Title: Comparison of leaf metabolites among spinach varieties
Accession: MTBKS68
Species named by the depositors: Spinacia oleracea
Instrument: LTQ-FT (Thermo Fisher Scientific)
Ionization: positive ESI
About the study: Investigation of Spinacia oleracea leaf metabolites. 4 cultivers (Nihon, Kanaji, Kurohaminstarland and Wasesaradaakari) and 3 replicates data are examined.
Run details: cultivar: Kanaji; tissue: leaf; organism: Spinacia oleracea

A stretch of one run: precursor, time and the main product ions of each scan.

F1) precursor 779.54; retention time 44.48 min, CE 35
# m/z,Relative intensity [%]
307.88,17
442.12,6
500.42,100
501.43,65
518.41,41
519.05,6
596.49,8
681.19,17
732.86,13

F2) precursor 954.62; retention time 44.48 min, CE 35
# m/z,Relative intensity [%]
661.54,18
672.33,100
829.36,48
880.38,26

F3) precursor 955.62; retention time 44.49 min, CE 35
# m/z,Relative intensity [%]
338.59,20
778.11,76
793.51,28
797.54,30
813.29,29
873.84,100
937.36,29

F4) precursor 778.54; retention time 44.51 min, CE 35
# m/z,Relative intensity [%]
273.19,6
309.29,6
359.16,4
500.12,95
518.26,100
595.20,10

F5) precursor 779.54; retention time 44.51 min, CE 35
# m/z,Relative intensity [%]
445.10,6
500.29,100
501.20,21
501.88,5
518.39,58
519.46,5
595.36,11
619.50,5
681.61,13

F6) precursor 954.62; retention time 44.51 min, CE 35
# m/z,Relative intensity [%]
614.03,30
778.91,100

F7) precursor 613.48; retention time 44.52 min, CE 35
# m/z,Relative intensity [%]
241.26,5
317.34,5
333.36,5
335.24,8
337.35,9
448.22,6
451.36,5
461.29,5
489.34,14
503.36,25
517.44,8
521.46,47
529.44,11
539.39,35
543.41,6
557.37,9
577.57,7
595.36,100

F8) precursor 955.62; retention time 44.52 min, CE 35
# m/z,Relative intensity [%]
613.64,69
649.26,100
659.15,98
910.17,62

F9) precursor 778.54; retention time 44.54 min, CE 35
# m/z,Relative intensity [%]
321.29,11
441.24,12
455.31,22
464.36,7
490.48,8
500.25,100
518.44,36
595.32,13
597.54,10
615.66,5
618.72,4
760.46,7

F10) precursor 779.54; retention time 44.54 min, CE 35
# m/z,Relative intensity [%]
500.14,100
501.46,90
518.25,43
519.36,41
595.38,14
596.22,7
613.70,14
620.71,11
640.49,8

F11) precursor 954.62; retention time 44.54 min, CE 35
# m/z,Relative intensity [%]
452.38,35
548.76,26
613.47,22
676.14,100
814.30,58
824.70,32
842.20,22
844.11,62

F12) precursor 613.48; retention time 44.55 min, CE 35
# m/z,Relative intensity [%]
241.30,5
335.27,8
337.31,10
355.31,5
448.13,5
475.42,5
489.24,10
503.36,18
517.27,7
521.45,45
529.46,8
531.44,5
539.49,28
543.46,9
557.51,7
559.44,4
577.41,7
595.39,100

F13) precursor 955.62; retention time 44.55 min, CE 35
# m/z,Relative intensity [%]
521.55,100
526.28,14
536.97,20
617.80,14
701.14,25
759.17,57
788.24,13
862.90,72

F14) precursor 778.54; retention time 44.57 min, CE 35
# m/z,Relative intensity [%]
500.36,100
518.31,24
595.75,6

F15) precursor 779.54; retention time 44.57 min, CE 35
# m/z,Relative intensity [%]
277.40,17
394.97,5
441.19,10
471.63,14
473.24,8
500.35,92
501.35,21
518.29,100
519.42,27
595.30,7
596.09,4
760.15,6

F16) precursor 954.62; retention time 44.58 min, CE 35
# m/z,Relative intensity [%]
475.42,45
539.73,100
698.14,40
738.25,46
790.17,57
908.69,72

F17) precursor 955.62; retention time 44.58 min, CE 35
# m/z,Relative intensity [%]
334.32,42
372.07,24
596.37,61
613.44,37
794.28,63
897.65,38
927.32,61
937.65,100

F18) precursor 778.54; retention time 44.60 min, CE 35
# m/z,Relative intensity [%]
392.24,8
500.31,100
518.18,59
590.08,5
595.49,19
659.37,9
666.75,4

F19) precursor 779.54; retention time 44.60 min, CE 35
# m/z,Relative intensity [%]
424.35,10
441.38,10
454.46,13
500.38,100
501.33,26
518.26,79
519.32,22
595.55,11
596.55,11
761.06,5

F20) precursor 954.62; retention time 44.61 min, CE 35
# m/z,Relative intensity [%]
613.54,100

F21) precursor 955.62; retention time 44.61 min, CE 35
# m/z,Relative intensity [%]
490.87,24
593.45,27
710.20,39
761.46,38
886.13,65
924.80,100

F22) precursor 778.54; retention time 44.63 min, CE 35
# m/z,Relative intensity [%]
500.43,100
518.26,94
595.40,4
619.47,6
637.71,23
704.39,10

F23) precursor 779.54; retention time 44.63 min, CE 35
# m/z,Relative intensity [%]
441.05,8
500.32,100
518.19,56
519.33,15
595.92,6
619.33,7
637.41,6

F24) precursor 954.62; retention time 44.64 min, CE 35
# m/z,Relative intensity [%]
511.54,21
556.20,100
795.26,38
879.32,17

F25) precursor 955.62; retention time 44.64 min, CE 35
# m/z,Relative intensity [%]
300.18,51
337.20,43
480.73,26
570.83,78
614.65,70
623.41,30
676.49,100
897.51,23
923.74,20
928.16,31

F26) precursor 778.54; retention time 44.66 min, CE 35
# m/z,Relative intensity [%]
354.68,15
430.02,17
500.41,100
518.39,35
525.25,5
563.65,7
595.63,10
619.32,14
726.17,13

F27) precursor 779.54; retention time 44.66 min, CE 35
# m/z,Relative intensity [%]
303.34,8
351.33,13
483.43,5
500.26,82
501.48,55
518.41,100
519.28,47
595.33,26
616.64,5
669.41,9

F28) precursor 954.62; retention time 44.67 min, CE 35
# m/z,Relative intensity [%]
613.14,31
675.09,35
677.64,26
849.39,17
871.36,100
932.16,25

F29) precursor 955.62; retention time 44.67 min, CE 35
# m/z,Relative intensity [%]
497.24,15
530.11,35
572.37,17
614.19,73
680.72,48
701.71,9
782.49,72
821.33,41
896.46,100
946.35,27

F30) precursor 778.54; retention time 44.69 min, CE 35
# m/z,Relative intensity [%]
371.05,41
441.20,26
500.44,100
518.05,21
567.05,34
595.49,14
605.01,24

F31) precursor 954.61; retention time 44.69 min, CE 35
# m/z,Relative intensity [%]
521.41,53
596.25,17
926.63,56
937.07,100

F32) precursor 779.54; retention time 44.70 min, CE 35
# m/z,Relative intensity [%]
500.35,96
501.52,6
518.34,100
519.33,9
596.64,8
761.52,6

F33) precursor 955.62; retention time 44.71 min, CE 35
# m/z,Relative intensity [%]
286.19,29
396.44,22
617.41,53
637.37,50
659.32,32
787.19,14
909.35,100

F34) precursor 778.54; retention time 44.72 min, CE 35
# m/z,Relative intensity [%]
317.48,4
383.38,9
476.55,7
499.29,8
500.42,100
518.40,40
607.72,5
615.65,14
636.91,9
718.47,7
750.07,17

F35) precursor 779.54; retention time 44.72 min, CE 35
# m/z,Relative intensity [%]
441.29,7
469.35,9
500.22,60
501.30,25
504.71,6
518.20,100
519.27,9
599.57,7
617.12,13
617.72,20
701.40,6
710.62,17
760.43,6
761.72,16

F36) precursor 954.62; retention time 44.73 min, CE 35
# m/z,Relative intensity [%]
553.38,74
698.67,100
890.23,73

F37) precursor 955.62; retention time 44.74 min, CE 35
# m/z,Relative intensity [%]
359.05,26
572.80,100
613.68,52
887.87,56

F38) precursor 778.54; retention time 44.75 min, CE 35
# m/z,Relative intensity [%]
256.44,18
329.00,5
441.36,12
500.35,98
504.73,7
518.41,100
570.45,7
615.63,18
637.04,19
714.47,19
724.18,8
760.30,7

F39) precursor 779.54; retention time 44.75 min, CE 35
# m/z,Relative intensity [%]
435.20,20
441.27,37
500.22,100
501.22,48
518.19,86
519.29,28
567.40,13
583.52,61
611.58,13
638.62,8
639.50,7
736.53,12
758.99,20

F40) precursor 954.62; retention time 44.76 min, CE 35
# m/z,Relative intensity [%]
526.44,32
605.27,43
672.33,18
774.32,26
815.04,85
830.53,100
922.82,50

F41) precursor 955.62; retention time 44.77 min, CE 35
# m/z,Relative intensity [%]
470.37,57
595.62,53
715.97,14
764.39,100
808.10,26
854.24,22

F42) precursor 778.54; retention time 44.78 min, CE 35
# m/z,Relative intensity [%]
346.54,4
500.34,100
518.16,54
537.33,26
592.27,5
595.43,19
716.56,5

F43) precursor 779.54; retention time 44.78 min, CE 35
# m/z,Relative intensity [%]
289.17,18
347.22,88
441.24,10
500.27,42
501.28,20
502.35,16
518.16,87
519.42,100
585.46,16
586.63,32
595.32,60
596.61,59
615.43,17

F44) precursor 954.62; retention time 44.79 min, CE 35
# m/z,Relative intensity [%]
613.71,31
656.47,100
698.45,87
717.25,36
823.78,40

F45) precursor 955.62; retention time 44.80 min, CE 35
# m/z,Relative intensity [%]
613.75,100
677.52,67
759.69,29
793.44,76

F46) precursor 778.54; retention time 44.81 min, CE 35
# m/z,Relative intensity [%]
277.12,10
488.75,7
500.43,100
518.33,88
545.24,12
595.32,16
686.07,6
688.42,20
695.33,8

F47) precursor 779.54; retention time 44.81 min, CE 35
# m/z,Relative intensity [%]
441.23,6
445.44,5
500.21,100
501.24,10
518.35,65
519.26,12
624.50,10
631.63,8
637.43,7
705.12,4
742.66,5
760.71,8

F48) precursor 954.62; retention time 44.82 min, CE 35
# m/z,Relative intensity [%]
366.27,100
613.50,28
681.42,81
936.43,32

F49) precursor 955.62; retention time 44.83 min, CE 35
# m/z,Relative intensity [%]
534.77,27
570.33,100
697.13,67
863.27,17

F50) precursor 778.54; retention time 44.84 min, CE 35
# m/z,Relative intensity [%]
317.48,20
500.30,100
518.40,36

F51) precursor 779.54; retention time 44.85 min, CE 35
# m/z,Relative intensity [%]
455.29,11
500.21,100
501.33,8
517.73,15
518.40,97
519.50,26
586.43,6
596.14,32
600.14,9
719.32,8

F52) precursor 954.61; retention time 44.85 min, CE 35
# m/z,Relative intensity [%]
583.09,17
681.19,9
710.67,11
718.85,28
745.35,17
828.87,100
878.53,23

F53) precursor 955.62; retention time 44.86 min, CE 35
# m/z,Relative intensity [%]
614.55,100
758.41,34
772.77,24

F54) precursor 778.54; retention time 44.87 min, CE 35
# m/z,Relative intensity [%]
500.28,100
518.31,61
519.01,6
595.26,15
627.58,4
637.25,16
719.41,16

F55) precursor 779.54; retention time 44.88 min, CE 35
# m/z,Relative intensity [%]
317.46,6
343.54,4
441.37,5
500.36,100
501.25,23
502.61,7
518.25,33
519.62,11
541.49,8
595.45,23
661.80,8
731.25,10

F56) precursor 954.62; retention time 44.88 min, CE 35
# m/z,Relative intensity [%]
482.31,74
784.50,23
790.47,77
822.34,34
864.79,68
894.30,100

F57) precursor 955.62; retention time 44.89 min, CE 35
# m/z,Relative intensity [%]
563.07,9
570.37,72
613.71,62
792.22,24
854.21,21
909.60,100
937.37,14

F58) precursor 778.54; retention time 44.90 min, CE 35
# m/z,Relative intensity [%]
500.37,100
518.27,42
532.14,9
573.57,5
595.63,6
742.26,4
760.13,5

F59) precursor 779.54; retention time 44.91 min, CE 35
# m/z,Relative intensity [%]
500.43,100
501.35,37
518.31,67
519.36,26
543.43,4
595.42,10
633.30,6
700.58,6
719.40,8

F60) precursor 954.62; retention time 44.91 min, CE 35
# m/z,Relative intensity [%]
429.28,77
848.21,42
862.54,100

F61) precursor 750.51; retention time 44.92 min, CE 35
# m/z,Relative intensity [%]
317.24,26
472.38,69
480.87,16
489.38,46
490.19,45
500.38,100
505.63,19
518.42,24
522.60,24
523.43,24
548.76,78
567.16,19
580.62,26
609.26,23
691.44,24
695.57,23
714.92,12
718.38,12

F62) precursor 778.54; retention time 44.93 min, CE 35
# m/z,Relative intensity [%]
280.95,4
341.28,5
362.98,13
441.40,10
489.28,20
500.33,100
518.00,89
521.19,12
595.35,5
614.17,7
649.80,4
672.47,16
700.84,18
706.27,28
717.50,4
734.08,4
759.74,18
762.39,9

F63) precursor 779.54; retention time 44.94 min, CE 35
# m/z,Relative intensity [%]
349.43,6
465.28,5
473.32,10
488.30,16
500.25,83
501.37,42
518.17,100
518.96,21
519.65,24
553.56,8
595.44,6
596.33,20
666.41,8
681.69,13
716.25,5
736.28,11
759.62,10
761.18,10

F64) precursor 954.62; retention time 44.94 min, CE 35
# m/z,Relative intensity [%]
601.35,23
609.41,21
613.06,26
630.08,41
639.22,23
640.57,48
697.15,23
922.45,100

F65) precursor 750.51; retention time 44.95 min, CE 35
# m/z,Relative intensity [%]
340.45,40
369.58,20
390.09,17
438.21,21
472.35,88
489.75,19
490.39,100
500.35,94
504.38,15
521.06,15
567.63,32
572.54,28
595.16,77
609.15,37
699.28,27
715.43,22
722.46,45
732.37,17

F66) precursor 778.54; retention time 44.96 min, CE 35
# m/z,Relative intensity [%]
307.28,5
399.55,5
455.45,23
500.28,100
505.45,5
511.27,7
517.04,7
518.28,84
567.30,9
575.45,7
594.62,18
615.36,9
637.24,10
648.04,7
665.46,6
743.60,6

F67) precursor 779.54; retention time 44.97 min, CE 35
# m/z,Relative intensity [%]
259.52,7
335.37,4
352.94,6
500.22,100
501.41,15
518.25,45
519.23,27
524.81,7
525.54,7
595.36,18
596.14,7
720.20,7

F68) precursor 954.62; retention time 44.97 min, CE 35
# m/z,Relative intensity [%]
613.14,100
939.08,60

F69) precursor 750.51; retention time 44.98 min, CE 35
# m/z,Relative intensity [%]
318.47,10
413.18,11
472.44,50
490.40,100
500.27,89
518.39,16
522.41,35
567.94,49
590.34,13
609.70,33
652.74,11
659.09,22
660.22,20
697.36,8
705.39,9
714.41,9
730.98,24
732.78,40

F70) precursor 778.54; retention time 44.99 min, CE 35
# m/z,Relative intensity [%]
307.01,12
358.37,10
481.31,8
500.27,100
502.73,7
518.49,34
524.45,9
595.70,21
633.29,6
719.43,5
759.91,9

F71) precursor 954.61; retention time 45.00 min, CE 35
# m/z,Relative intensity [%]
337.69,83
367.43,65
543.94,84
635.57,20
791.55,28
938.60,100

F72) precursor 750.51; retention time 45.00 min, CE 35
# m/z,Relative intensity [%]
327.40,12
466.80,10
467.43,7
472.25,54
490.09,100
500.07,52
518.40,22
595.34,15
609.62,7
632.39,8
658.88,15
660.44,13
706.74,8
716.44,21
722.61,8
737.28,11

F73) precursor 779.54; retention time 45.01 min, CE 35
# m/z,Relative intensity [%]
410.44,6
457.31,5
500.30,100
501.34,13
518.43,70
519.50,15
595.47,22
596.49,6
619.51,7
649.57,5
681.63,5

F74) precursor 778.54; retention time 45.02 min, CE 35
# m/z,Relative intensity [%]
430.79,6
497.30,8
500.25,100
518.44,41
556.14,6
585.34,18
595.54,5
703.73,13
715.15,4
759.49,6
